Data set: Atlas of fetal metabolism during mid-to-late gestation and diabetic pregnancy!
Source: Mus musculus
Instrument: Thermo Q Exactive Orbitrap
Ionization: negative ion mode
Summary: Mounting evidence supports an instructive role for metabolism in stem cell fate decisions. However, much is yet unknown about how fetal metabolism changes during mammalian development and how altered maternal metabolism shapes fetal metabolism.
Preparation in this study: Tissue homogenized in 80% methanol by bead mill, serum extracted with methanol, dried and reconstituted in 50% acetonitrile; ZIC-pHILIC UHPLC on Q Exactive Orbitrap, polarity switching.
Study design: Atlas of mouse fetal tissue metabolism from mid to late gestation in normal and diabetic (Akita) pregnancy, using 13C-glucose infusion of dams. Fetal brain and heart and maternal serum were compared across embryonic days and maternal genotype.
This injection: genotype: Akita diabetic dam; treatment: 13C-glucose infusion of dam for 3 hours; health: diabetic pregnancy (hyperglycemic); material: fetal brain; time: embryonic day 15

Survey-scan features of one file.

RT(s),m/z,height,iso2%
382,197.0210,6.6e4,-
382,278.0557,6.1e4,-
382,321.1123,5.4e4,-
382,296.1341,5.0e4,-
382,267.0245,4.9e4,-
382,318.1025,4.0e4,-
382,335.0497,3.7e4,-
382,157.0105,3.0e4,-
382,165.9959,2.0e4,-
382,403.0267,2.0e4,-
385,174.0395,2.3e5,-
385,323.0780,2.2e5,19
385,182.8966,1.6e5,-
385,307.0663,1.5e5,-
385,135.0715,7.1e4,-
385,142.9158,6.8e4,-
385,140.9178,6.6e4,-
385,329.0982,5.4e4,-
385,322.0812,5.3e4,-
385,326.0877,4.9e4,-
385,298.0228,3.6e4,-
385,353.0886,3.6e4,-
385,184.9683,3.1e4,-
385,94.9545,3.1e4,-
385,293.0697,2.8e4,-
385,178.0708,2.6e4,-
385,367.1038,2.2e4,-
388,80.9154,1.9e5,-
388,78.9174,1.7e5,-
388,146.0808,1.5e5,-
388,205.0365,1.4e5,-
388,411.0813,1.0e5,-
388,359.0471,9.5e4,-
388,252.9346,6.3e4,-
388,254.9324,6.1e4,-
388,282.1186,4.9e4,-
388,192.9871,4.3e4,-
388,263.9895,4.3e4,-
388,377.0576,3.5e4,-
388,224.0117,3.3e4,-
388,274.0507,2.6e4,-
388,185.0750,2.6e4,-
388,188.0666,2.6e4,-
391,218.0420,2.2e5,-
391,217.0386,2.0e5,-
391,258.9816,1.7e5,95
391,198.0704,1.1e5,-
391,252.8833,9.9e4,-
391,219.0358,8.3e4,-
391,220.0389,7.0e4,-
391,272.0537,6.9e4,-
391,271.9592,6.4e4,-
391,265.0017,5.3e4,-
391,303.0010,4.3e4,-
391,266.9998,3.9e4,-
391,268.9297,3.6e4,-
391,261.9913,3.2e4,-
391,283.0291,3.0e4,-
391,211.0825,2.7e4,-
391,252.0538,2.6e4,-
391,221.0423,2.5e4,-
395,199.8038,2.2e5,-
395,92.9265,1.2e5,-
395,254.8813,1.1e5,-
395,164.8348,9.7e4,-
395,94.9236,8.7e4,-
395,330.9177,6.7e4,-
395,312.9074,6.6e4,-
395,132.8665,6.4e4,-
395,269.9613,6.1e4,-
395,196.0640,5.4e4,-
395,218.9399,4.9e4,-
395,357.0666,4.8e4,-
395,239.1141,4.7e4,-
395,201.8007,4.3e4,-
395,165.0328,4.1e4,-
395,306.0120,3.3e4,-
395,74.9604,3.1e4,-
398,227.0318,6.2e4,-
398,96.9933,5.5e4,-
398,304.0151,5.0e4,-
398,134.8635,4.8e4,-
398,180.9899,3.7e4,-
398,220.9366,3.1e4,-
401,256.1126,2.1e5,-
401,251.0958,1.7e5,-
401,325.0936,1.6e5,-
401,260.9972,1.6e5,-
401,262.9952,1.6e5,-
401,252.0991,1.4e5,-
401,305.0441,1.2e5,-
401,372.9698,8.0e4,-
401,299.9918,7.4e4,-
401,364.9839,6.3e4,-
401,472.1294,6.1e4,-
401,572.0780,5.9e4,-
401,269.0149,5.7e4,-
401,390.9803,5.6e4,-
401,331.1138,5.6e4,-
401,292.0895,5.6e4,-
401,214.9957,5.1e4,-
401,267.0175,4.9e4,-
401,139.9831,3.9e4,-
401,362.0265,3.9e4,-
401,327.0854,3.7e4,-
401,321.0477,3.6e4,-
401,317.1080,3.5e4,-
401,94.9915,2.9e4,-
404,253.1025,2.5e5,25
404,170.9956,2.4e5,-
404,290.0877,2.2e5,-
404,283.1132,2.1e5,-
404,118.0349,1.9e5,-
404,294.9926,1.7e5,-
404,286.9113,1.6e5,-
404,348.0862,1.6e5,-
404,118.0150,1.6e5,-
404,182.9351,1.6e5,-
404,185.0112,1.5e5,-
404,326.0638,1.4e5,-
404,118.0447,1.3e5,-
404,377.1555,1.2e5,-
404,311.1078,1.1e5,-
404,222.0643,1.1e5,-
404,160.0601,1.1e5,-
404,286.0694,1.1e5,-
404,363.0215,1.0e5,-
404,381.0835,9.2e4,-
404,285.0448,9.0e4,-
404,344.0741,8.6e4,-
404,285.1199,7.9e4,-
404,134.8933,7.8e4,-
404,373.0980,7.0e4,-
404,259.1227,6.8e4,-
404,369.1196,6.0e4,-
404,262.0734,6.0e4,-
404,289.0790,5.8e4,-
404,418.1109,5.4e4,-
404,324.0972,4.9e4,-
404,316.0793,4.8e4,-
404,176.0554,4.8e4,-
404,132.0652,4.3e4,-
404,208.0455,4.2e4,-
404,162.0669,4.2e4,-
404,287.0725,4.0e4,-
404,291.0651,3.9e4,-
404,214.0479,3.9e4,-
404,358.1246,3.7e4,-
404,288.0754,3.6e4,-
404,246.0191,3.4e4,-
404,185.0842,3.3e4,-
404,215.0552,3.3e4,-
404,337.0404,2.7e4,-
407,288.1195,2.7e5,-
407,161.0078,2.7e5,-
407,144.0050,2.1e5,-
407,195.0200,2.1e5,-
407,195.1214,2.1e5,-
407,118.0451,1.9e5,-
407,371.1354,1.8e5,-
407,118.0627,1.8e5,-
407,192.0501,1.5e5,-
407,381.0302,1.4e5,-
407,178.0054,1.4e5,-
407,118.0643,1.4e5,-
407,184.0806,1.3e5,-
407,247.0397,1.3e5,-
407,244.0221,1.3e5,-
407,112.9864,1.1e5,-
407,247.0496,1.1e5,-
407,158.0421,1.0e5,-
407,300.0011,1.0e5,-
407,314.1353,1.0e5,-
407,131.0448,9.5e4,-
407,118.0671,8.5e4,-
407,209.9330,8.5e4,-
407,227.0854,8.4e4,-
407,195.0808,8.4e4,-
407,140.0702,8.0e4,-
407,249.0560,7.0e4,-
407,318.0116,6.9e4,-
407,288.9083,6.2e4,-
407,245.0062,6.0e4,-
407,186.0872,6.0e4,-
407,227.0048,5.8e4,-
407,250.0596,4.8e4,-
407,344.1092,4.5e4,-
407,248.0433,4.5e4,-
407,72.9917,4.4e4,-
407,206.0482,4.3e4,-
407,293.9965,4.3e4,-
407,382.9945,4.1e4,-
407,232.9237,4.0e4,-
407,339.0729,3.8e4,-
407,313.0033,3.4e4,-
407,164.9538,2.5e4,-
407,228.9808,2.4e4,-
410,391.1351,2.5e5,-
410,306.1493,2.4e5,-
410,72.0077,2.3e5,-
410,377.0009,2.3e5,-
410,74.0233,2.2e5,-
410,391.1085,2.1e5,-
410,201.0701,2.1e5,-
410,193.0122,1.9e5,-
410,146.0444,1.8e5,-
410,384.1186,1.7e5,-
410,198.0601,1.6e5,-
410,395.0113,1.5e5,-
410,276.0943,1.4e5,-
410,377.1292,1.4e5,-
410,256.0488,1.1e5,-
410,210.0325,1.0e5,-
410,369.0151,1.0e5,-
410,321.0962,1.0e5,-
410,265.1115,9.8e4,-
410,328.1237,9.0e4,-
410,388.1246,8.5e4,-
410,177.0393,8.5e4,-
410,303.1392,7.9e4,-
410,119.0466,7.8e4,-
410,274.1768,7.1e4,-
410,405.0875,6.4e4,-
410,376.0047,5.5e4,-
410,395.0624,5.4e4,-
410,134.0443,5.4e4,-
410,144.0653,4.6e4,-
410,386.0928,4.6e4,-
410,130.0132,4.2e4,-
410,355.1043,4.1e4,-
410,88.0026,4.0e4,-
410,318.0630,3.7e4,-
410,187.0711,2.7e4,-
410,96.9834,2.7e4,-
413,435.1342,2.7e5,-
413,381.0713,2.7e5,-
413,297.9718,2.6e5,-
413,115.0022,2.4e5,-
413,264.1082,2.2e5,-
413,309.0934,1.6e5,-
413,194.9794,1.5e5,-
413,431.1030,1.0e5,-
413,270.1285,9.5e4,-
413,195.0566,9.4e4,-
413,301.1234,9.1e4,-
413,398.0975,8.5e4,-
413,266.1150,8.2e4,-
413,302.0722,8.2e4,-
413,366.1199,7.5e4,-
413,449.1135,6.9e4,-
413,118.0531,6.9e4,-
413,267.1182,5.1e4,-
413,429.1395,4.9e4,-
413,118.0584,4.7e4,-
413,118.0564,4.5e4,-
413,199.0633,4.2e4,-
413,195.0686,4.1e4,-
416,282.0507,2.5e5,-
416,304.1338,2.4e5,-
416,190.0310,2.2e5,-
416,306.0856,2.1e5,-
416,521.0316,1.7e5,-
416,443.1199,1.7e5,-
416,223.0491,1.4e5,-
416,149.0441,1.1e5,-
416,375.1140,8.1e4,-
416,272.9991,7.0e4,-
416,396.0171,6.9e4,-
416,242.0506,6.1e4,-
416,382.1027,6.0e4,-
416,195.0315,6.0e4,-
416,282.0641,5.7e4,-
416,369.0662,5.2e4,-
416,442.1222,4.2e4,-
416,375.1398,3.8e4,-
416,189.0756,3.1e4,-
416,173.0442,2.5e4,-
420,383.0992,2.7e5,-
420,320.0647,1.7e5,-
420,314.0179,1.5e5,-
420,231.0978,1.4e5,-
420,389.1197,1.3e5,-
420,334.0806,9.2e4,-
420,195.0225,5.7e4,-
420,182.9796,4.7e4,-
420,306.0989,4.2e4,-
420,182.9297,4.2e4,-
423,182.9697,1.0e5,-
423,207.9887,9.1e4,-
423,427.1248,8.5e4,-
423,159.0650,5.0e4,-
426,248.9157,2.4e5,-
426,756.1547,1.4e5,-
426,999.1085,1.4e5,-
426,876.0907,1.1e5,-
426,286.9773,1.0e5,-
426,93.9710,9.8e4,-
426,254.0332,9.4e4,-
426,334.0439,8.2e4,-
426,182.9381,7.9e4,-
426,376.0313,7.4e4,-
429,751.0749,1.6e5,-
429,373.1241,1.6e5,-
429,125.9641,1.3e5,-
429,367.1032,1.2e5,-
429,106.9793,1.2e5,-
429,299.1004,1.0e5,-
429,168.0419,9.5e4,-
429,253.0127,8.7e4,-
429,128.0061,8.7e4,-
429,368.1070,8.3e4,-
429,370.1137,6.0e4,-
429,78.9572,5.6e4,-
432,315.0494,2.3e5,-
432,248.9191,2.2e5,-
432,880.1478,2.1e5,-
432,167.9960,2.0e5,-
432,226.0475,1.5e5,-
432,112.9862,1.4e5,-
432,632.1153,1.2e5,-
432,88.0470,1.2e5,-
432,309.0866,1.2e5,-
432,126.0394,1.1e5,-
432,183.0300,1.1e5,-
432,88.0285,1.1e5,-
432,242.0790,1.0e5,-
432,149.9853,9.8e4,-
432,249.0737,7.4e4,-
432,152.9944,5.5e4,-
432,438.1478,5.2e4,-
432,114.9565,4.5e4,-
435,299.0314,2.5e5,-
435,362.0766,2.3e5,-
435,180.0583,1.9e5,-
435,761.1883,1.9e5,-
435,249.1242,1.8e5,-
435,321.1047,1.1e5,-
435,423.0941,1.1e5,-
435,278.9976,1.1e5,-
435,81.9514,1.0e5,-
435,125.9861,9.5e4,-
435,912.1288,8.5e4,-
435,341.0714,6.6e4,-
435,202.0712,6.2e4,-
438,277.0580,2.5e5,-
438,88.0167,2.2e5,-
438,88.0606,2.1e5,-
438,130.1000,1.9e5,-
438,88.0413,1.8e5,-
438,366.0829,1.6e5,-
438,432.1269,1.5e5,-
438,425.0526,1.4e5,-
438,131.0334,1.3e5,-
438,402.1635,1.2e5,-
438,892.2571,8.9e4,-
438,88.0328,5.0e4,-
440,88.0481,2.6e5,-
440,392.2001,2.5e5,-
440,228.0803,2.5e5,-
440,313.1345,2.4e5,27
440,118.0396,2.4e5,-
440,175.0116,2.3e5,-
440,125.0164,2.0e5,-
440,88.0417,2.0e5,-
440,152.0427,1.9e5,-
440,238.0194,1.8e5,-
440,562.1765,1.7e5,-
440,236.0037,1.6e5,-
440,181.0617,1.3e5,-
440,270.0645,1.3e5,-
440,182.0647,1.3e5,-
440,83.0124,1.2e5,-
440,123.0471,1.1e5,-
440,322.0882,1.1e5,-
440,304.0782,1.1e5,-
440,556.1215,1.1e5,-
440,353.0951,1.1e5,-
440,319.0774,1.0e5,-
440,89.0359,9.9e4,-
440,522.0862,9.0e4,-
440,368.0969,8.9e4,-
440,120.0368,8.7e4,-
440,382.0619,7.3e4,-
440,377.1029,6.9e4,-
440,91.2428,6.4e4,-
444,793.1695,2.6e5,-
444,130.0446,2.5e5,-
444,276.1306,2.4e5,-
444,146.0577,2.1e5,-
444,175.0391,2.0e5,-
444,143.0335,1.8e5,-
444,337.0882,1.7e5,-
444,167.0644,1.4e5,-
444,102.0263,1.4e5,-
444,376.0999,1.2e5,-
444,130.0758,1.2e5,-
444,114.0264,1.1e5,-
444,129.0563,1.0e5,-
444,73.5678,9.8e4,-
444,150.0773,9.6e4,-
